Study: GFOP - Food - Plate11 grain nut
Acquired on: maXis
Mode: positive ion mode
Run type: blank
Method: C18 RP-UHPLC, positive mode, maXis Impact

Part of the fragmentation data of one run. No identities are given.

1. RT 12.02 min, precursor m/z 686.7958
380.2429 21
447.2977 18
475.2893 18
670.7796 33
671.1165 33
683.4389 18
686.7979 999

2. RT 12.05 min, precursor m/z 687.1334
409.2639 14
505.3280 17
670.7671 12
671.4507 12
685.4348 178
687.1338 999

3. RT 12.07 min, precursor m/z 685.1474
115.9637 999
175.1320 829
409.2601 735
524.8385 754
583.3996 726
683.4387 716

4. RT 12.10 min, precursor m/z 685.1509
389.2538 999
409.2672 990
438.7952 783
447.2933 909
525.3475 765
621.4166 882
683.4226 738

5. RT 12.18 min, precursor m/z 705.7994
423.2690 52
687.1345 71
690.1328 115
690.4609 95
705.8001 999

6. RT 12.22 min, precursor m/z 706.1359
690.1290 87
690.4669 74
706.1324 999

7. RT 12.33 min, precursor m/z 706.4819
705.4623 227
705.7990 256
706.1465 719
706.4833 999
706.8173 531

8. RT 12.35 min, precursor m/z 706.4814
73.0306 24
706.4846 999

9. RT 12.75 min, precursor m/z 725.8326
685.4348 62
725.8299 999
